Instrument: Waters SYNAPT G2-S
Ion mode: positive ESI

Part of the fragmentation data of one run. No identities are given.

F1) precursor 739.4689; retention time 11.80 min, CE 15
peakList = [(442.533,100),(547.075,92),(686.577,52),(709.259,79),(712.609,95),(717.449,72),(723.448,51),(727.850,72),(730.160,59),(735.563,53)]

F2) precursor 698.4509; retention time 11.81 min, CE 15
peakList = [(454.033,51),(476.274,66),(545.324,100),(559.093,45),(649.404,51),(651.257,51),(670.086,55),(689.085,46),(689.108,48),(692.739,57)]

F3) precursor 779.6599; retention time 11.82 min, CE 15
peakList = [(521.152,87),(574.693,60),(611.354,68),(615.495,71),(663.238,89),(744.983,61),(747.076,70),(757.209,62),(765.904,62),(779.659,100)]

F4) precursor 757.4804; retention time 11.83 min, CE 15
peakList = [(89.059,43),(177.112,44),(184.075,53),(650.984,42),(651.403,45),(688.344,51),(739.171,35),(746.474,46),(755.685,43),(757.476,100)]

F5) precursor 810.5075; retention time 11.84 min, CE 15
peakList = [(332.772,73),(632.149,59),(667.925,71),(742.097,66),(746.608,67),(784.495,72),(796.241,86),(798.472,63),(800.214,58),(810.500,100)]

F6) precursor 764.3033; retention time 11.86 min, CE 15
peakList = [(690.912,61),(692.268,64),(701.423,60),(706.566,63),(750.795,100),(751.205,64),(754.972,85),(755.637,59),(756.580,67),(761.585,74)]

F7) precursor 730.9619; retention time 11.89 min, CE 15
peakList = [(581.364,34),(586.167,34),(668.749,36),(684.182,33),(706.435,56),(718.951,41),(720.456,49),(724.435,44),(727.063,43),(730.962,100)]

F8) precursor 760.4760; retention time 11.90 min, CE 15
peakList = [(196.115,41),(490.491,43),(513.767,38),(525.652,42),(540.591,48),(649.658,42),(683.937,59),(742.877,53),(760.466,45),(760.482,100)]

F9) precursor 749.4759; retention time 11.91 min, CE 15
peakList = [(133.086,51),(424.259,51),(621.393,65),(702.673,62),(731.520,61),(737.864,52),(739.474,71),(740.788,91),(749.469,89),(749.484,100)]

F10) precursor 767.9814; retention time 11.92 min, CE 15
peakList = [(430.468,86),(519.815,65),(551.095,77),(633.364,63),(640.390,61),(719.662,100),(720.683,69),(737.472,62),(746.480,70),(767.990,87)]

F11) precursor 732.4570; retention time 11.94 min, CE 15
peakList = [(217.185,27),(503.320,28),(564.443,35),(606.360,28),(636.002,28),(695.435,28),(721.222,31),(723.125,31),(726.687,44),(732.454,100)]

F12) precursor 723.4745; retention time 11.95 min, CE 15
peakList = [(411.915,37),(455.879,49),(489.794,40),(521.466,48),(683.404,56),(688.717,41),(712.447,63),(713.106,44),(714.875,100),(718.213,47)]

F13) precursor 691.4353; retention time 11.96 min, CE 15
peakList = [(89.061,20),(405.915,21),(518.000,20),(588.772,23),(656.065,21),(679.021,21),(684.766,21),(686.139,20),(689.773,31),(691.433,100)]

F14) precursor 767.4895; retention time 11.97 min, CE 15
peakList = [(616.988,44),(635.402,34),(637.368,32),(710.189,34),(735.063,32),(752.461,30),(753.452,34),(755.824,41),(767.479,100),(767.497,39)]

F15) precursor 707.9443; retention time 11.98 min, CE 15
peakList = [(577.702,59),(578.162,67),(617.877,66),(687.011,73),(688.697,78),(694.576,57),(697.261,78),(698.664,100),(699.774,61),(706.441,77)]

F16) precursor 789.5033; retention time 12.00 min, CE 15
peakList = [(529.331,59),(600.577,48),(740.806,51),(758.039,49),(760.141,89),(765.049,59),(771.204,92),(779.318,49),(787.993,48),(789.500,100)]

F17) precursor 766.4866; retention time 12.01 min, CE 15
peakList = [(520.473,48),(549.323,70),(656.075,59),(661.398,89),(714.110,88),(732.584,100),(745.473,45),(748.307,80),(753.260,48),(766.498,56)]

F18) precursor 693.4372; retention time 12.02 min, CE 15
peakList = [(490.300,76),(501.300,73),(525.981,86),(596.610,75),(610.042,75),(652.823,93),(665.115,100),(675.390,95),(679.039,91),(693.439,93)]

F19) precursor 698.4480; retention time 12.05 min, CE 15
peakList = [(529.655,62),(556.095,55),(569.157,52),(585.372,52),(637.383,48),(679.751,46),(682.724,53),(687.101,78),(690.094,100),(696.632,52)]

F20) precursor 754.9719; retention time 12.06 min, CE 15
peakList = [(439.942,71),(461.271,59),(532.148,60),(585.759,67),(661.805,62),(675.731,63),(707.773,61),(708.433,68),(743.298,100),(744.069,98)]

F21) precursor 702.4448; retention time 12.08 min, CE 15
peakList = [(89.059,41),(235.035,66),(664.749,44),(667.287,53),(672.582,61),(686.058,54),(691.446,42),(692.998,46),(700.658,76),(702.444,100)]

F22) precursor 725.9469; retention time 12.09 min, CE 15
peakList = [(89.062,39),(403.238,49),(441.253,40),(573.604,44),(690.716,53),(699.277,78),(711.424,38),(713.951,100),(720.439,56),(725.953,64)]

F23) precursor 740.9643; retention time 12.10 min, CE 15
peakList = [(312.194,68),(487.702,41),(531.822,48),(579.348,50),(580.961,42),(609.372,54),(635.109,100),(696.092,44),(724.200,52),(724.738,43)]

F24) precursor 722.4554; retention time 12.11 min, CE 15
peakList = [(495.956,60),(593.160,83),(596.290,80),(643.084,58),(693.449,70),(701.799,53),(704.197,85),(712.426,50),(713.158,50),(715.012,100)]

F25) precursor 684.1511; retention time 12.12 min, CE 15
peakList = [(405.241,49),(464.949,52),(548.103,36),(558.279,100),(566.145,49),(596.124,39),(598.852,55),(614.148,34),(618.778,60),(682.239,34)]

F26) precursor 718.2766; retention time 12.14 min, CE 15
peakList = [(486.291,49),(563.474,48),(621.719,41),(693.436,53),(696.219,100),(702.312,44),(702.440,42),(707.072,43),(707.202,53),(707.444,46)]

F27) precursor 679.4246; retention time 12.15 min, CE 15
peakList = [(89.060,37),(452.289,50),(457.692,54),(494.307,42),(602.876,36),(625.006,36),(633.716,43),(669.739,49),(669.930,54),(679.431,100)]

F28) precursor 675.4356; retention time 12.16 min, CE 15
peakList = [(339.047,74),(432.260,70),(450.021,100),(489.294,78),(518.686,70),(563.098,81),(614.541,69),(631.818,87),(661.920,67),(669.827,80)]

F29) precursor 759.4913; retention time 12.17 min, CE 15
peakList = [(504.155,67),(518.075,81),(575.534,80),(703.856,79),(728.769,69),(743.669,77),(748.440,73),(748.464,100),(750.305,54),(755.034,63)]

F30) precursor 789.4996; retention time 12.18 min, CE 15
peakList = [(89.060,29),(592.694,26),(654.795,33),(667.560,27),(752.474,32),(766.270,29),(769.751,37),(783.239,31),(783.588,32),(789.501,100)]

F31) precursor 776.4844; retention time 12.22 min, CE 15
peakList = [(453.689,71),(504.312,76),(719.239,70),(720.460,100),(751.325,73),(755.463,99),(761.568,85),(767.640,88),(767.822,95),(769.838,79)]

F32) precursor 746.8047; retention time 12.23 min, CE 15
peakList = [(563.251,81),(603.862,59),(691.343,89),(707.987,66),(715.952,100),(718.326,81),(727.622,70),(729.865,63),(734.615,75),(734.678,67)]

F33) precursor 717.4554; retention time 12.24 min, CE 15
peakList = [(478.106,59),(553.345,60),(566.120,79),(610.926,68),(676.425,61),(687.112,70),(696.841,50),(706.262,62),(710.895,100),(713.448,61)]

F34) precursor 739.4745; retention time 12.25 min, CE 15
peakList = [(487.278,67),(499.303,91),(559.088,74),(585.029,67),(635.401,100),(639.132,80),(674.436,75),(677.882,68),(686.779,90),(733.305,75)]

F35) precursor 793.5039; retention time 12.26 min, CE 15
peakList = [(301.932,77),(446.950,68),(629.045,58),(741.437,63),(755.783,59),(760.944,100),(765.624,70),(778.852,56),(778.979,58),(793.500,74)]

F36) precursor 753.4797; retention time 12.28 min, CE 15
peakList = [(530.820,29),(684.006,42),(696.922,33),(732.777,39),(742.460,54),(743.597,37),(745.703,35),(746.916,41),(747.253,48),(753.472,100)]

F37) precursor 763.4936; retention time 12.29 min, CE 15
peakList = [(403.846,79),(523.314,81),(530.564,99),(606.721,79),(648.403,78),(684.595,81),(692.079,88),(752.868,79),(752.888,100),(755.458,79)]

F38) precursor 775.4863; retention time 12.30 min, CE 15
peakList = [(97.930,71),(507.724,89),(518.651,72),(605.387,81),(684.440,68),(702.263,93),(743.694,98),(744.648,81),(767.739,85),(775.489,100)]

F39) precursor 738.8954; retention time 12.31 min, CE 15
peakList = [(475.295,54),(602.865,53),(617.764,53),(629.994,54),(662.576,60),(709.936,57),(717.016,62),(726.110,78),(727.053,63),(727.111,100)]

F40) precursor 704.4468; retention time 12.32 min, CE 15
peakList = [(133.085,48),(471.774,49),(551.843,58),(600.316,38),(626.140,55),(641.794,44),(647.152,42),(684.177,39),(692.284,100),(704.450,55)]

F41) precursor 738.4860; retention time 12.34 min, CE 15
peakList = [(466.678,76),(515.317,75),(548.340,61),(566.359,62),(620.058,61),(692.447,100),(703.028,70),(711.448,60),(729.323,65),(738.477,85)]

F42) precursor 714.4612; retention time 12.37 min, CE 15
peakList = [(409.747,64),(440.927,65),(473.306,89),(586.961,63),(616.385,99),(649.816,63),(651.084,65),(699.427,66),(699.637,64),(701.780,100)]

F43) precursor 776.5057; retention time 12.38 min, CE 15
peakList = [(144.931,17),(186.126,18),(357.224,21),(407.917,19),(597.032,18),(618.360,19),(702.057,19),(757.730,20),(767.290,17),(776.496,100)]

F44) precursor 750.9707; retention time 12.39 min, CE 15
peakList = [(495.822,51),(515.968,52),(524.732,68),(532.298,48),(584.202,46),(602.359,100),(639.395,52),(702.199,59),(718.434,59),(750.977,66)]

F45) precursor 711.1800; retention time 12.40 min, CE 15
peakList = [(361.218,46),(425.253,40),(514.290,48),(531.207,100),(534.329,49),(597.370,47),(597.962,53),(676.947,41),(699.085,47),(709.448,53)]

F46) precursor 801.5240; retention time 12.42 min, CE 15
peakList = [(498.893,90),(589.558,65),(624.765,62),(740.568,93),(754.840,63),(772.806,64),(773.492,83),(783.178,57),(789.827,71),(794.212,100)]

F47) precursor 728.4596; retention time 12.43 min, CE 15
peakList = [(311.198,46),(504.313,45),(505.292,42),(548.595,42),(557.756,58),(618.031,44),(645.195,36),(698.636,38),(723.855,40),(728.462,100)]

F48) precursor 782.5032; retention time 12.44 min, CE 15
peakList = [(520.344,72),(548.480,93),(563.008,88),(624.993,70),(639.184,100),(694.214,71),(711.131,82),(738.793,81),(770.274,77),(772.494,70)]

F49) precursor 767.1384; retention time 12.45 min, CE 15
peakList = [(384.435,100),(411.915,94),(594.032,69),(699.423,57),(723.265,72),(730.456,53),(748.109,55),(753.482,83),(758.289,57),(765.578,55)]

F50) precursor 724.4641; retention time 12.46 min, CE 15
peakList = [(498.107,41),(510.901,41),(544.590,63),(576.019,43),(655.384,48),(672.106,38),(713.775,55),(714.108,66),(722.883,40),(724.461,100)]

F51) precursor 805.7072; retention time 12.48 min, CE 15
peakList = [(193.128,63),(368.894,77),(465.035,67),(676.033,89),(714.098,69),(734.472,83),(749.635,100),(796.497,100),(799.744,64),(802.996,84)]

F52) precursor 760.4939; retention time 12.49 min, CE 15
peakList = [(546.909,100),(607.374,77),(683.671,66),(695.219,66),(703.041,74),(715.235,68),(716.272,82),(728.555,86),(747.274,66),(757.468,69)]

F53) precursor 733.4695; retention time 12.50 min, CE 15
peakList = [(417.055,95),(427.931,87),(438.707,83),(523.880,77),(574.611,75),(695.100,94),(703.827,73),(711.448,100),(715.846,86),(723.859,75)]

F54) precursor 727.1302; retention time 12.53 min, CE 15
peakList = [(393.112,94),(436.269,54),(472.085,78),(558.067,56),(591.860,55),(681.778,60),(686.944,100),(718.286,80),(718.448,57),(725.456,58)]

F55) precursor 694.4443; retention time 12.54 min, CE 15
peakList = [(373.965,39),(411.844,42),(572.358,47),(582.675,41),(606.385,42),(641.055,70),(648.586,49),(656.995,42),(684.590,59),(694.440,100)]

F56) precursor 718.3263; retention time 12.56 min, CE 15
peakList = [(362.082,65),(416.008,59),(433.259,68),(477.044,97),(565.504,79),(596.140,59),(606.762,65),(609.634,69),(701.059,100),(711.422,59)]

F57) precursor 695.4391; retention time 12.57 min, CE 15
peakList = [(378.753,86),(604.661,94),(614.932,92),(635.603,81),(642.868,72),(683.010,79),(684.163,76),(687.079,97),(688.785,77),(689.613,100)]

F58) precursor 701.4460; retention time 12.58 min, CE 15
peakList = [(417.042,70),(486.301,54),(504.307,41),(519.520,60),(588.024,61),(616.385,53),(661.906,50),(665.149,61),(690.428,40),(692.152,100)]

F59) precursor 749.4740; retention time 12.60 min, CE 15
peakList = [(386.912,41),(543.129,72),(641.409,65),(647.837,45),(674.659,87),(725.757,55),(737.958,41),(745.298,41),(747.893,42),(749.467,100)]

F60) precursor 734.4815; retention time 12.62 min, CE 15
peakList = [(477.287,41),(477.679,38),(501.296,38),(657.885,45),(691.566,46),(716.837,100),(718.279,36),(721.779,53),(724.610,37),(725.003,37)]

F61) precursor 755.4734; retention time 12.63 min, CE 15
peakList = [(471.950,71),(571.741,65),(617.872,73),(676.726,67),(689.408,76),(712.640,71),(713.456,83),(725.515,100),(745.795,69),(755.482,69)]

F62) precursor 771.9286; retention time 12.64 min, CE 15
peakList = [(452.094,71),(469.295,83),(702.764,75),(706.423,63),(721.466,88),(738.453,65),(743.199,63),(744.693,100),(760.891,80),(763.823,80)]

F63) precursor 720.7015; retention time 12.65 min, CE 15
peakList = [(425.002,78),(548.040,90),(612.945,97),(645.892,98),(661.734,84),(673.240,100),(698.443,99),(703.148,80),(709.200,75),(711.448,84)]

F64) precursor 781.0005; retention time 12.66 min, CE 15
peakList = [(258.145,56),(381.221,56),(398.736,57),(567.341,73),(571.356,66),(615.810,100),(698.671,63),(733.137,69),(748.562,70),(770.320,75)]

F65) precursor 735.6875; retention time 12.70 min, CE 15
peakList = [(540.838,60),(552.771,77),(581.357,60),(646.048,74),(659.424,76),(674.278,100),(692.230,63),(705.260,64),(725.441,72),(725.739,87)]

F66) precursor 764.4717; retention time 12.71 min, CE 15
peakList = [(642.240,47),(712.435,38),(726.436,54),(740.960,100),(749.805,38),(750.169,60),(751.885,40),(758.140,51),(758.573,38),(760.477,38)]

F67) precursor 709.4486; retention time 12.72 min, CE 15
peakList = [(366.217,49),(401.990,46),(423.270,39),(593.985,43),(656.223,57),(658.757,37),(667.846,60),(682.814,49),(689.761,70),(709.449,100)]

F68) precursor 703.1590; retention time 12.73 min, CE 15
peakList = [(282.191,50),(491.297,74),(539.000,79),(559.849,100),(582.343,76),(667.836,65),(669.657,60),(683.620,55),(691.733,65),(697.424,67)]

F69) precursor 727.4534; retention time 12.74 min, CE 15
peakList = [(519.312,77),(548.350,80),(584.938,82),(622.051,76),(632.243,93),(662.418,88),(678.765,86),(713.913,92),(724.844,100),(727.444,88)]

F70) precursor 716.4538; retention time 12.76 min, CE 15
peakList = [(433.260,88),(490.288,100),(507.137,79),(641.414,85),(656.800,91),(686.769,82),(696.862,80),(699.700,80),(709.694,88),(711.955,93)]

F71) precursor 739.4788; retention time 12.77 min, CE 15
peakList = [(557.746,57),(568.948,66),(577.120,58),(588.858,72),(675.413,85),(699.712,62),(704.454,62),(726.070,92),(727.601,100),(733.316,92)]

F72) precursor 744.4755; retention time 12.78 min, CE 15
peakList = [(89.060,87),(439.018,77),(507.506,97),(519.333,94),(523.031,72),(524.486,95),(552.843,73),(676.816,96),(718.940,75),(729.137,100)]

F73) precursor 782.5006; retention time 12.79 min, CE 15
peakList = [(89.059,78),(385.903,73),(415.056,100),(485.479,91),(630.714,86),(681.797,74),(704.775,84),(755.272,89),(772.501,96),(782.512,82)]

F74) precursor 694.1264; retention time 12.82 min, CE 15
peakList = [(518.977,67),(534.802,56),(548.182,58),(557.548,100),(573.648,54),(583.766,66),(616.255,71),(617.036,86),(646.901,56),(685.931,55)]

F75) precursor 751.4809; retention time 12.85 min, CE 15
peakList = [(89.059,51),(444.005,57),(508.585,59),(545.335,65),(581.615,50),(587.149,54),(599.210,61),(680.391,50),(710.514,55),(737.799,100)]

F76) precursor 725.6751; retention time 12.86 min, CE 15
peakList = [(373.014,46),(391.731,44),(483.680,40),(526.334,43),(566.350,38),(577.528,100),(648.598,42),(662.600,59),(678.082,36),(685.941,37)]

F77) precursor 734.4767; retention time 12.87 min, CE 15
peakList = [(177.110,100),(465.270,98),(527.168,80),(543.160,100),(554.736,72),(623.711,81),(634.405,78),(712.831,82),(719.693,90),(732.964,82)]

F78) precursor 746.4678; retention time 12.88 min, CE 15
peakList = [(379.898,49),(501.799,64),(571.362,47),(650.408,64),(651.401,100),(662.157,58),(668.756,64),(713.785,74),(725.792,60),(734.654,52)]

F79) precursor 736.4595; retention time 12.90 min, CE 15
peakList = [(89.060,84),(490.962,83),(589.014,76),(635.139,74),(656.404,90),(664.069,75),(672.390,87),(693.027,88),(713.617,100),(731.125,76)]

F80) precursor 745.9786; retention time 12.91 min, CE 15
peakList = [(567.846,41),(593.671,60),(611.511,47),(627.066,41),(654.900,44),(665.741,64),(708.679,100),(709.461,40),(721.893,80),(742.940,41)]

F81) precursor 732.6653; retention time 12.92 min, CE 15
peakList = [(580.840,69),(601.569,66),(625.210,63),(627.396,63),(643.906,76),(670.590,100),(680.944,63),(688.247,87),(719.654,83),(726.464,78)]

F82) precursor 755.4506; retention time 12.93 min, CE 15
peakList = [(231.142,51),(541.143,60),(601.773,70),(628.782,47),(689.434,48),(708.687,52),(731.320,59),(732.608,100),(743.648,54),(752.802,76)]

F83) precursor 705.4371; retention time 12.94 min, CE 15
peakList = [(396.238,83),(477.278,76),(490.301,81),(492.555,70),(570.850,87),(572.155,84),(585.353,91),(656.026,100),(679.760,67),(694.275,69)]

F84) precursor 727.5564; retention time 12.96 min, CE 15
peakList = [(323.179,81),(447.926,63),(558.125,82),(643.162,63),(676.209,64),(679.427,57),(701.696,68),(701.786,100),(707.661,84),(722.340,84)]

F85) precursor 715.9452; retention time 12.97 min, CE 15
peakList = [(213.113,55),(407.391,62),(437.871,64),(546.172,100),(598.882,88),(606.379,61),(678.037,70),(692.568,83),(696.320,76),(706.881,72)]

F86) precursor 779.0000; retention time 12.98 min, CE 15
peakList = [(586.726,61),(592.543,90),(634.155,83),(643.482,61),(757.742,63),(758.214,67),(769.324,92),(770.818,100),(771.471,65),(779.007,99)]

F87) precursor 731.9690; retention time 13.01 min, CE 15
peakList = [(441.067,62),(577.350,65),(582.026,67),(613.240,80),(620.390,62),(629.624,61),(683.786,75),(689.355,83),(718.931,62),(723.803,100)]

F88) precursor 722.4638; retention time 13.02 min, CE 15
peakList = [(431.750,81),(533.329,77),(585.860,73),(589.762,91),(592.963,83),(603.023,73),(607.406,80),(665.166,88),(680.193,88),(695.420,100)]

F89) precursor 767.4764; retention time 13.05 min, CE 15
peakList = [(349.726,62),(528.332,54),(566.586,63),(679.430,71),(718.942,98),(724.429,57),(740.337,53),(749.206,53),(753.909,89),(767.470,100)]

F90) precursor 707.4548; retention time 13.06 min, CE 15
peakList = [(476.277,75),(483.122,89),(518.818,65),(536.490,96),(585.612,80),(596.157,91),(630.120,63),(630.204,100),(654.203,81),(697.442,99)]

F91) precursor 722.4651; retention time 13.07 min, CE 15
peakList = [(314.227,68),(437.064,95),(515.091,68),(577.346,100),(580.365,61),(630.980,63),(656.407,93),(702.934,64),(713.276,80),(720.865,66)]

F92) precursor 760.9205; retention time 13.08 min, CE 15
peakList = [(546.816,69),(573.672,72),(574.107,83),(597.369,79),(658.169,61),(666.204,70),(708.868,73),(747.345,100),(748.882,76),(753.668,72)]

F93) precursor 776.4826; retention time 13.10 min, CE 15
peakList = [(588.623,48),(747.388,48),(748.133,83),(754.479,51),(758.899,100),(761.984,44),(768.476,59),(771.759,39),(774.285,49),(776.478,38)]

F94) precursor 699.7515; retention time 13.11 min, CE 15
peakList = [(186.205,78),(530.930,84),(534.013,78),(629.422,91),(665.161,81),(665.198,87),(678.912,100),(683.875,85),(688.258,81),(696.524,78)]

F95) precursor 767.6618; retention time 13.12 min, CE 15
peakList = [(424.760,99),(476.583,59),(489.565,72),(708.841,60),(719.306,77),(728.674,60),(732.153,96),(740.642,100),(747.609,69),(748.445,87)]

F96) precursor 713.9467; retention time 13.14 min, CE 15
peakList = [(439.003,67),(474.857,79),(554.468,100),(587.345,95),(624.236,65),(639.190,81),(655.915,61),(676.055,63),(703.775,67),(706.861,62)]

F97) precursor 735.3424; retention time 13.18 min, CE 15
peakList = [(534.584,66),(581.371,79),(613.578,64),(672.393,67),(677.262,68),(677.842,100),(710.036,62),(712.133,62),(724.526,77),(724.949,87)]

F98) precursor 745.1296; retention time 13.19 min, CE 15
peakList = [(89.060,45),(664.060,58),(671.681,44),(720.790,47),(721.190,52),(729.947,66),(730.962,89),(733.082,100),(738.683,65),(741.340,57)]

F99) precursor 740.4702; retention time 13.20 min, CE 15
peakList = [(323.027,46),(460.776,41),(501.420,54),(644.402,44),(712.429,69),(725.120,41),(727.847,53),(734.071,100),(734.511,66),(734.716,52)]

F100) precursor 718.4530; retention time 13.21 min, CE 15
peakList = [(408.385,55),(473.780,71),(593.078,72),(642.656,56),(658.969,51),(693.225,68),(706.107,69),(707.012,51),(708.782,100),(718.454,68)]
